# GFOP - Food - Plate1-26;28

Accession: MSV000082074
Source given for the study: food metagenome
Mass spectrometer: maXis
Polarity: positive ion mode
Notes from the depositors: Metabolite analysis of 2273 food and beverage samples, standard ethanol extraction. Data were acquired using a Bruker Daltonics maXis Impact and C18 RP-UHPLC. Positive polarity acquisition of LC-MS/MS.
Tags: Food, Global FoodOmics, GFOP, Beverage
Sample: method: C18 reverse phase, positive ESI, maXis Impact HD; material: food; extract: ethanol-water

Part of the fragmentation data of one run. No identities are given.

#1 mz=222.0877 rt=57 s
103.0550 | 7 / 111.0450 | 6 / 119.0398 | 4 / 120.0425 | 5 / 120.0825 | 35 / 121.0295 | 35 / 134.0599 | 100 / 165.0542 | 27 / 166.0894 | 4 / 204.0761 | 6 / 222.0860 | 6

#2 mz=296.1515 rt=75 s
110.0704 | 7 / 133.0299 | 18 / 147.0469 | 8 / 161.0220 | 29 / 165.0554 | 4 / 175.0436 | 4 / 193.0493 | 37 / 237.0759 | 100 / 238.0788 | 10 / 239.0836 | 6 / 296.1548 | 4

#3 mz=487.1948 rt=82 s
105.0318 | 6 / 148.0609 | 43 / 202.1084 | 17 / 213.1225 | 6 / 220.1193 | 36 / 221.1131 | 7 / 230.1387 | 17 / 231.1387 | 5 / 487.1941 | 100

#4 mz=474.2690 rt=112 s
121.0997 | 3 / 131.0835 | 4 / 149.0959 | 16 / 163.1099 | 3 / 165.0922 | 5 / 167.1083 | 6 / 173.0952 | 3 / 191.1076 | 16 / 209.1107 | 4 / 235.1343 | 9 / 251.0916 | 9 / 253.1425 | 26 / 254.1494 | 6 / 474.2708 | 100

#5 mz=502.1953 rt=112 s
121.0275 | 4 / 160.0616 | 17 / 161.0542 | 4 / 202.1094 | 50 / 203.1144 | 6 / 220.1197 | 100 / 221.1203 | 20 / 502.1953 | 53

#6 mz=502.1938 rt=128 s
121.0293 | 4 / 139.0403 | 1 / 160.0620 | 19 / 161.0611 | 2 / 202.1087 | 42 / 203.1119 | 7 / 220.1198 | 100 / 221.1217 | 12 / 502.1931 | 49

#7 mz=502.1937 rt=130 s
121.0284 | 5 / 160.0620 | 19 / 161.0636 | 1 / 202.1088 | 42 / 203.1118 | 7 / 220.1196 | 100 / 221.1222 | 15 / 262.1305 | 1 / 502.1944 | 48

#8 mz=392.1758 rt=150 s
110.0726 | 3 / 119.0861 | 3 / 120.0781 | 4 / 135.0808 | 4 / 149.0962 | 10 / 165.0896 | 4 / 191.1075 | 12 / 235.1310 | 4 / 245.1102 | 7 / 253.1434 | 48 / 254.1443 | 7 / 294.2077 | 6 / 312.2169 | 100 / 313.2203 | 24

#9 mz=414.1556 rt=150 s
136.0615 | 7 / 149.0948 | 8 / 235.1335 | 18 / 236.1362 | 10 / 275.1258 | 100 / 276.1290 | 19 / 277.1371 | 5 / 294.1994 | 5 / 414.1574 | 81

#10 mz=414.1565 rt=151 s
136.0613 | 9 / 149.0986 | 8 / 155.0839 | 6 / 162.0369 | 7 / 235.1315 | 19 / 275.1252 | 100 / 276.1276 | 16 / 280.1922 | 7 / 281.2018 | 5 / 355.0822 | 6 / 414.1555 | 71

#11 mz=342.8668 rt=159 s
70.0665 | 6 / 84.0455 | 7 / 110.0713 | 100 / 111.0762 | 5 / 116.0714 | 23 / 129.1015 | 9 / 155.0905 | 10 / 163.0764 | 5 / 183.1494 | 10 / 197.0815 | 7 / 231.1243 | 16 / 235.1225 | 9 / 302.2082 | 6 / 330.1924 | 8

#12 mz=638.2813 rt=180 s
129.1018 | 3 / 156.0820 | 2 / 177.0532 | 3 / 221.0360 | 5 / 221.0805 | 100 / 222.0863 | 7 / 579.2076 | 22 / 580.2113 | 8 / 581.2195 | 2 / 638.2787 | 24

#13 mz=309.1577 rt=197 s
110.0708 | 4 / 119.0488 | 5 / 129.0259 | 27 / 147.0438 | 10 / 151.0396 | 23 / 173.0522 | 16 / 175.0389 | 28 / 176.0438 | 4 / 207.0660 | 24 / 208.0691 | 4 / 251.0917 | 100 / 252.0951 | 11 / 274.0470 | 5 / 275.0918 | 4

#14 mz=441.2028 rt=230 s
147.0435 | 39 / 148.0468 | 6 / 204.1033 | 32 / 205.1046 | 9 / 228.0674 | 9 / 229.1544 | 5 / 292.2027 | 13 / 326.2055 | 5 / 382.1292 | 100 / 383.1340 | 21 / 384.1374 | 5 / 438.2426 | 6 / 439.2447 | 6 / 441.2018 | 10

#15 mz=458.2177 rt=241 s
277.0848 | 4 / 277.1223 | 3 / 305.1156 | 3 / 309.1115 | 8 / 349.1075 | 3 / 366.1096 | 6 / 369.1338 | 24 / 370.1364 | 5 / 381.1342 | 100 / 382.1374 | 23 / 383.1381 | 4 / 399.1455 | 40 / 400.1499 | 11 / 458.2169 | 5

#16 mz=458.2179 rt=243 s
137.0580 | 4 / 277.0865 | 5 / 291.0981 | 4 / 305.1165 | 4 / 309.1117 | 7 / 366.1057 | 7 / 369.1332 | 24 / 370.1364 | 5 / 381.1339 | 100 / 382.1381 | 28 / 383.1418 | 5 / 399.1444 | 29 / 400.1500 | 9 / 458.2144 | 6

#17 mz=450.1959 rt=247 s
107.0487 | 15 / 129.1042 | 11 / 193.1604 | 9 / 199.0417 | 54 / 201.1623 | 48 / 202.1678 | 11 / 218.1902 | 33 / 219.2001 | 14 / 265.1905 | 100 / 266.1969 | 28 / 276.1110 | 11 / 285.1121 | 13 / 287.0558 | 9 / 303.0481 | 9

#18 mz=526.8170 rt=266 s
70.0647 | 30 / 86.0958 | 22 / 132.1015 | 26 / 155.0827 | 44 / 183.1501 | 58 / 314.1964 | 21 / 342.2052 | 64 / 342.7060 | 46 / 390.7274 | 59 / 391.2355 | 35 / 404.7295 | 100 / 405.2313 | 59 / 410.2499 | 42 / 467.2740 | 35

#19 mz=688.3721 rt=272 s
70.0667 | 12 / 116.0707 | 25 / 169.1332 | 100 / 170.1383 | 11 / 197.1293 | 37 / 229.1566 | 17 / 338.1347 | 74 / 409.2083 | 47 / 410.2111 | 13 / 437.2033 | 59 / 438.2109 | 13 / 550.2848 | 15 / 568.3325 | 12 / 568.8344 | 10

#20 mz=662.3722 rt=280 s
136.0752 | 11 / 199.1086 | 13 / 245.1138 | 100 / 246.1168 | 12 / 297.1941 | 8 / 298.1777 | 23 / 342.1840 | 15 / 397.2458 | 21 / 398.2475 | 8 / 455.2674 | 15 / 496.3140 | 21 / 583.3243 | 25 / 584.3273 | 8 / 622.0304 | 24

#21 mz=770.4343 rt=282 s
86.1011 | 1 / 87.0435 | 3 / 171.1145 | 1 / 177.0564 | 44 / 178.0573 | 3 / 195.0640 | 1 / 418.1762 | 1 / 454.1864 | 1 / 608.3839 | 2 / 651.7773 | 1 / 767.2975 | 1 / 768.4215 | 6 / 770.4332 | 100

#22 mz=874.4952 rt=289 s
120.0808 | 20 / 185.1663 | 14 / 213.1598 | 19 / 217.1341 | 14 / 226.1172 | 11 / 245.1117 | 100 / 245.1873 | 10 / 319.1656 | 45 / 390.2018 | 40 / 392.1884 | 12 / 487.2586 | 17 / 488.2559 | 9 / 489.2336 | 48 / 560.2719 | 14

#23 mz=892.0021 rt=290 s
136.0754 | 65 / 169.1333 | 26 / 181.0968 | 39 / 211.1441 | 24 / 258.1104 | 26 / 264.1343 | 19 / 275.1032 | 30 / 292.1297 | 100 / 293.1332 | 23 / 342.2399 | 50 / 421.1721 | 78 / 681.4207 | 33 / 681.9117 | 25 / 892.0013 | 66

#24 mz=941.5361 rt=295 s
136.0761 | 62 / 169.1347 | 19 / 181.0975 | 34 / 211.1444 | 19 / 292.1295 | 100 / 421.1718 | 78 / 422.1738 | 20 / 441.3073 | 34 / 730.3766 | 24 / 730.9507 | 24 / 731.4544 | 21 / 825.9526 | 20 / 826.4552 | 19 / 941.5347 | 97

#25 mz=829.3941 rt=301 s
137.0701 | 5 / 146.0598 | 9 / 250.1548 | 100 / 251.1587 | 18 / 293.1300 | 6 / 310.1925 | 13 / 312.2080 | 6 / 338.1831 | 14 / 356.1968 | 21 / 474.2006 | 10 / 723.3536 | 5 / 724.3543 | 5 / 811.3904 | 5 / 829.3925 | 57

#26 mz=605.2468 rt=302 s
85.0297 | 8 / 129.0540 | 9 / 219.0138 | 10 / 237.0263 | 15 / 261.0263 | 39 / 271.2428 | 9 / 279.0394 | 100 / 280.0354 | 7 / 321.0484 | 21 / 335.0703 | 7 / 389.0354 | 22 / 407.0561 | 9 / 467.0694 | 7 / 489.2548 | 7

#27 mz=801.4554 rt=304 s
169.1338 | 64 / 183.1501 | 34 / 197.1307 | 22 / 211.1433 | 32 / 338.1358 | 69 / 342.2384 | 58 / 343.2388 | 22 / 409.2070 | 67 / 437.2036 | 100 / 438.2066 | 28 / 550.2894 | 25 / 607.3076 | 18 / 681.4129 | 16 / 711.3921 | 20

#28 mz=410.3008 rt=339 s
114.0669 | 100 / 115.0734 | 7 / 140.0461 | 11 / 251.2460 | 4 / 254.1517 | 5 / 392.2940 | 11 / 410.3029 | 37

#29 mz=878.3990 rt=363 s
308.1264 | 100 / 309.1296 | 19 / 310.1319 | 2 / 326.1367 | 12 / 327.1397 | 2 / 447.6866 | 2 / 448.1879 | 1 / 456.6910 | 6 / 457.1929 | 4 / 457.6943 | 1 / 590.2540 | 3 / 590.7554 | 2 / 593.2628 | 4 / 594.2652 | 1

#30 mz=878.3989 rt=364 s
308.1264 | 100 / 309.1295 | 19 / 310.1318 | 2 / 326.1368 | 10 / 327.1405 | 2 / 593.2628 | 2
